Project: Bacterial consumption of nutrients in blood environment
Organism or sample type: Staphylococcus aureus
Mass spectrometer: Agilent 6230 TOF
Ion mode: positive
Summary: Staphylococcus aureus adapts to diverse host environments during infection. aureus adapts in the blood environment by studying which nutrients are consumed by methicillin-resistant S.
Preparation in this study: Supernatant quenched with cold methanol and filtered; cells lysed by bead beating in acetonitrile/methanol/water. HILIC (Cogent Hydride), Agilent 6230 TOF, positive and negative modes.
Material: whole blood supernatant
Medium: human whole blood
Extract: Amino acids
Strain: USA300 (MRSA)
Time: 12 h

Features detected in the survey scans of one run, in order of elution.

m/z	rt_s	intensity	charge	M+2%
641.239	71	2.3e4	-	-
285.154	71	2.2e4	-	-
474.113	71	2.2e4	-	-
444.334	71	2.0e4	-	-
478.218	71	1.9e4	-	-
380.340	71	1.8e4	-	-
235.146	71	1.8e4	-	-
381.206	71	1.6e4	-	-
78.090	71	1.6e4	-	-
583.265	71	1.6e4	-	-
193.099	71	1.5e4	-	-
475.109	71	1.5e4	-	-
430.313	71	1.4e4	-	-
356.285	71	1.4e4	-	-
406.209	72	3.2e4	-	-
466.116	72	2.4e4	-	-
218.144	72	1.9e4	-	-
82.034	72	1.7e4	-	-
65.019	72	1.7e4	-	-
673.308	72	1.7e4	-	-
360.983	72	1.5e4	-	-
522.442	72	1.3e4	-	-
538.346	73	3.4e4	-	-
161.132	73	3.1e4	-	-
478.303	73	2.8e4	-	-
179.161	73	2.7e4	-	-
70.066	73	2.6e4	-	-
165.144	73	2.4e4	-	-
144.123	73	2.3e4	-	-
280.160	73	1.9e4	-	-
138.088	73	1.2e4	-	-
99.082	74	1.6e4	-	-
237.002	74	1.5e4	-	-
561.236	74	1.2e4	-	-
234.085	75	3.2e4	-	-
279.212	75	2.2e4	-	-
115.107	75	2.0e4	-	-
146.981	75	1.5e4	-	-
128.111	75	1.5e4	-	-
176.058	75	1.5e4	-	-
90.087	75	1.3e4	-	-
281.167	75	1.3e4	-	-
660.313	75	1.3e4	-	-
794.335	75	1.0e4	-	-
249.061	76	2.9e4	-	-
210.117	76	2.8e4	-	-
994.470	76	2.4e4	-	-
174.025	76	2.0e4	-	-
322.185	76	1.9e4	-	-
718.352	76	1.9e4	-	-
350.329	76	1.9e4	-	-
181.117	76	1.8e4	-	-
664.457	76	1.8e4	-	-
476.298	76	1.7e4	-	-
227.171	76	1.6e4	-	-
234.137	76	1.6e4	-	-
200.159	76	1.3e4	-	-
556.279	76	1.2e4	-	-
921.446	76	1.2e4	-	-
823.305	76	1.1e4	-	-
670.254	77	3.3e4	-	-
648.288	77	2.9e4	-	-
624.339	77	1.6e4	-	-
197.118	77	1.5e4	-	-
533.272	77	1.4e4	-	-
541.240	77	1.4e4	-	-
425.208	77	1.2e4	-	-
479.283	77	1.1e4	-	-
589.338	78	3.6e4	-	-
482.277	78	3.2e4	-	-
611.320	78	2.9e4	-	-
149.082	78	2.6e4	-	-
301.186	78	1.7e4	-	-
390.213	78	1.6e4	-	-
175.169	78	1.4e4	-	-
283.137	78	1.4e4	-	-
483.266	78	1.3e4	-	-
792.343	79	2.1e4	-	-
793.329	79	2.0e4	-	-
134.082	80	3.3e4	-	-
466.325	80	2.7e4	-	-
152.143	80	2.3e4	-	-
277.125	80	2.1e4	-	-
497.166	80	2.1e4	-	-
489.227	80	1.9e4	-	-
355.123	80	1.5e4	-	-
156.139	80	1.1e4	-	-
381.195	80	1.1e4	-	-
553.375	81	3.1e4	1	-
499.209	81	2.5e4	-	-
523.210	81	2.3e4	-	-
501.220	81	2.0e4	-	-
284.162	81	1.2e4	-	-
541.237	81	1.1e4	-	-
425.317	81	1.1e4	-	-
587.549	81	8.1e3	-	-
372.182	82	2.6e4	-	-
645.324	82	2.6e4	-	-
559.519	82	2.5e4	-	-
303.173	82	2.2e4	-	-
155.052	82	2.0e4	-	-
406.331	82	1.7e4	-	-
429.210	82	1.5e4	-	-
661.303	82	1.5e4	-	-
140.080	82	1.4e4	-	-
218.148	82	1.3e4	-	-
191.117	82	1.2e4	-	-
879.642	83	3.4e4	1	-
394.269	83	2.8e4	-	-
148.063	83	2.3e4	-	-
286.156	83	1.8e4	-	-
267.258	83	1.6e4	-	-
151.120	83	1.5e4	-	-
252.176	84	3.4e4	-	-
215.130	84	3.2e4	-	-
71.050	84	2.2e4	-	-
328.186	84	1.7e4	-	-
239.227	84	1.7e4	-	-
81.988	84	1.5e4	-	-
558.293	84	1.1e4	-	-
614.144	84	1.1e4	-	-
231.113	84	9.8e3	-	-
288.225	84	8.6e3	-	-
241.227	84	7.3e3	-	-
161.134	85	3.1e4	-	-
165.145	85	2.4e4	-	-
536.310	85	1.4e4	-	-
616.491	85	9.5e3	-	-
235.142	85	8.2e3	-	-
149.120	86	3.2e4	-	-
181.142	86	1.9e4	-	-
314.177	86	1.5e4	-	-
91.075	86	1.5e4	-	-
226.179	86	1.2e4	-	-
399.306	87	3.0e4	-	-
90.060	87	2.6e4	-	-
144.117	87	2.4e4	-	-
283.285	87	1.9e4	-	-
694.721	87	1.7e4	1	-
538.540	87	1.6e4	-	-
349.151	87	1.5e4	-	-
565.573	87	1.2e4	-	-
540.335	87	1.2e4	-	-
385.351	87	1.1e4	-	-
372.293	87	8.7e3	-	-
421.355	87	8.2e3	-	-
561.230	87	7.3e3	-	-
269.104	88	3.5e4	-	-
216.196	88	1.9e4	-	-
513.501	88	1.6e4	-	-
317.149	88	1.5e4	-	-
284.308	88	1.2e4	-	-
259.186	88	1.1e4	-	-
159.153	88	1.0e4	-	-
487.362	89	2.5e4	-	-
596.275	89	1.9e4	-	-
196.098	89	1.7e4	-	-
448.260	89	1.4e4	-	-
280.264	89	1.2e4	-	-
86.062	89	1.1e4	-	-
342.334	89	9.7e3	-	-
501.377	89	9.5e3	-	-
244.190	89	7.9e3	-	-
187.221	90	2.3e4	-	-
87.083	90	2.2e4	-	-
531.390	90	2.1e4	-	-
575.414	90	2.0e4	-	-
473.348	90	1.5e4	-	-
76.045	90	1.5e4	-	-
151.125	90	1.5e4	-	-
385.295	90	1.4e4	-	-
444.338	90	1.4e4	-	-
879.285	90	1.4e4	1	95
570.459	90	1.3e4	-	-
561.399	90	1.3e4	-	-
596.378	90	1.2e4	-	-
881.361	90	1.1e4	-	-
584.266	91	2.9e4	-	-
87.088	91	2.3e4	-	-
243.141	91	2.2e4	-	-
486.114	91	2.0e4	-	-
344.328	91	1.8e4	-	-
270.318	91	1.7e4	-	-
619.439	91	1.7e4	-	-
328.110	91	1.5e4	-	-
298.287	91	1.5e4	-	-
528.410	91	1.4e4	-	-
457.352	91	1.3e4	-	-
400.131	91	1.1e4	-	-
385.156	91	9.9e3	-	-
430.316	91	8.1e3	-	-
503.346	91	7.8e3	-	-
490.321	92	2.8e4	1	29
342.209	92	2.8e4	-	-
447.307	92	2.4e4	-	-
452.375	92	2.2e4	-	-
230.250	92	2.1e4	-	-
454.387	92	2.0e4	-	-
304.301	92	1.9e4	-	-
298.348	92	1.8e4	-	-
339.210	92	1.8e4	-	-
310.980	92	1.7e4	-	-
457.254	92	1.6e4	-	-
390.250	92	1.5e4	-	-
256.294	92	1.5e4	-	-
228.268	92	1.4e4	-	-
301.179	92	1.4e4	-	-
202.114	92	1.4e4	-	-
341.231	92	1.1e4	-	-
142.113	92	1.1e4	-	-
287.277	92	9.9e3	-	-
550.504	92	9.5e3	-	-
578.388	92	8.3e3	-	-
300.293	93	2.9e4	-	-
176.040	93	2.9e4	-	-
242.286	93	2.4e4	-	-
182.191	93	2.2e4	-	-
314.307	93	2.2e4	-	-
312.365	93	2.0e4	-	-
218.105	93	1.8e4	-	-
319.165	93	1.7e4	-	-
493.021	93	1.7e4	-	-
414.352	93	1.7e4	-	-
200.238	93	1.6e4	-	-
144.172	93	1.5e4	-	-
372.184	93	1.4e4	-	-
166.105	93	1.3e4	-	-
308.135	93	1.3e4	-	-
430.051	93	1.1e4	-	-
256.092	93	1.1e4	-	-
501.226	93	1.1e4	-	-
177.093	93	1.1e4	-	-
514.304	93	1.1e4	-	-
386.304	93	1.0e4	-	-
235.208	93	1.0e4	-	-
226.176	93	1.0e4	-	-
358.271	93	9.4e3	-	-
300.197	93	7.4e3	-	-
354.987	94	3.4e4	-	-
175.073	94	2.7e4	-	-
158.096	94	2.5e4	-	-
108.083	94	2.4e4	-	-
190.054	94	2.3e4	-	-
280.146	94	2.0e4	-	-
398.330	94	1.9e4	-	-
288.289	94	1.7e4	-	-
164.138	94	1.5e4	-	-
186.009	94	1.4e4	-	-
230.114	94	1.4e4	-	-
330.336	94	1.4e4	-	-
240.097	94	1.2e4	-	-
185.128	94	1.2e4	-	-
192.173	94	1.0e4	-	-
206.188	94	9.2e3	-	-
174.182	94	8.7e3	-	-
136.113	95	2.9e4	-	-
150.127	95	2.4e4	-	-
302.307	95	1.9e4	-	-
133.960	95	1.8e4	-	-
53.003	95	1.6e4	-	-
419.041	95	1.4e4	-	-
138.093	95	9.0e3	-	-
241.107	95	7.7e3	-	-
140.111	95	7.2e3	-	-
206.139	96	1.3e4	-	-
713.092	96	1.2e4	-	-
475.104	96	1.1e4	-	-
458.073	96	9.4e3	-	-
488.350	96	8.4e3	-	-
664.459	96	7.5e3	-	-
677.338	96	7.0e3	-	-
200.073	97	3.5e4	-	-
173.063	97	3.5e4	-	-
93.091	97	2.8e4	-	-
360.981	97	2.4e4	-	-
80.974	97	2.3e4	-	-
228.193	97	2.0e4	-	-
174.148	97	2.0e4	-	-
358.159	97	1.8e4	-	-
199.061	97	1.2e4	-	-
319.244	97	8.7e3	-	-
501.378	97	8.0e3	-	-
100.988	97	7.5e3	-	-
312.234	97	7.3e3	-	-
521.442	97	6.9e3	-	-
238.158	98	3.2e4	-	-
198.131	98	2.4e4	-	-
231.103	98	2.4e4	-	-
429.322	98	1.6e4	1	-
711.095	98	1.4e4	-	-
92.071	98	1.4e4	-	-
458.377	98	1.3e4	-	-
256.285	98	1.1e4	-	-
568.303	98	1.1e4	-	-
536.310	98	9.6e3	-	-
317.192	98	8.3e3	-	-
275.121	98	7.1e3	-	-
340.346	98	6.5e3	-	-
823.220	99	3.5e4	1	87
767.157	99	3.2e4	1	86
285.092	99	1.5e4	-	-
349.160	99	1.3e4	-	-
546.292	99	1.2e4	-	-
771.151	99	9.5e3	-	-
379.056	99	7.6e3	-	-
590.468	99	7.3e3	-	-
171.043	100	3.4e4	-	-
236.120	100	2.9e4	-	-
274.276	100	2.3e4	-	-
317.139	100	1.5e4	-	-
303.125	100	1.4e4	-	-
357.077	100	1.3e4	-	-
770.157	100	1.0e4	-	-
293.118	100	9.0e3	-	-
353.989	100	8.2e3	-	-
418.271	100	7.4e3	-	-
77.074	101	2.9e4	-	-
215.174	101	2.5e4	-	-
439.258	101	1.2e4	-	-
343.058	101	9.2e3	-	-
660.313	101	8.4e3	-	-
472.197	101	8.3e3	-	-
479.288	101	8.1e3	-	-
355.283	101	8.0e3	-	-
377.189	101	7.9e3	-	-
413.325	101	7.6e3	-	-
524.300	101	7.0e3	-	-
423.232	101	6.9e3	-	-
445.189	101	6.6e3	-	-
293.178	101	6.5e3	-	-
112.999	102	2.7e4	-	-
245.082	102	2.7e4	-	-
477.200	102	2.2e4	1	-
532.395	102	2.0e4	1	-
297.062	102	1.7e4	-	-
256.089	102	1.5e4	-	-
440.244	102	1.5e4	-	-
137.109	102	1.2e4	-	-
279.214	102	8.6e3	-	-
470.110	102	8.5e3	-	-
295.212	102	7.7e3	-	-
666.686	102	6.4e3	-	-
540.439	102	6.4e3	-	-
210.065	103	2.2e4	-	-
153.043	103	1.3e4	-	-
289.164	103	9.8e3	-	-
475.162	103	8.1e3	-	-
539.342	103	7.5e3	-	-
426.213	103	7.0e3	-	-
337.069	104	2.1e4	-	-
356.148	104	1.9e4	-	-
424.362	104	1.2e4	-	-
1087.008	104	1.1e4	-	-
524.381	104	8.4e3	-	-
466.347	104	7.8e3	-	-
385.350	104	7.6e3	-	-
512.418	104	6.9e3	-	-
490.312	105	1.4e4	-	-
795.419	105	7.8e3	-	-
645.121	105	7.1e3	-	-
434.251	105	7.0e3	-	-
444.327	106	7.7e3	-	-
410.040	107	3.5e4	-	-
135.096	107	3.3e4	-	-
537.530	107	3.0e4	1	-
399.116	107	2.8e4	-	-
244.084	107	2.5e4	-	-
339.336	107	2.0e4	-	-
399.296	107	1.6e4	-	-
399.240	107	1.5e4	-	-
446.196	107	1.4e4	-	-
565.563	107	1.3e4	1	-
556.268	107	1.2e4	-	-
478.281	107	1.2e4	-	-
587.277	107	1.2e4	-	-
194.105	107	1.1e4	-	-
520.428	107	1.0e4	-	-
424.352	107	9.5e3	-	-
394.235	107	8.9e3	-	-
274.264	107	7.6e3	-	-
486.251	107	7.1e3	-	-
294.198	108	3.5e4	1	-
262.170	108	2.8e4	1	-
394.344	108	2.5e4	1	-
538.331	108	2.3e4	-	-
278.202	108	2.0e4	-	-
489.204	108	1.8e4	-	-
438.371	108	1.8e4	-	-
516.238	108	1.7e4	-	-
328.275	108	1.7e4	-	-
448.245	108	1.7e4	-	-
350.317	108	1.3e4	-	-
240.082	108	1.3e4	-	-
284.155	108	1.1e4	-	-
430.235	108	1.1e4	-	-
429.312	108	1.1e4	-	-
568.293	108	1.1e4	1	-
310.193	108	9.9e3	-	-
540.317	108	9.6e3	-	-
79.979	108	9.3e3	-	-
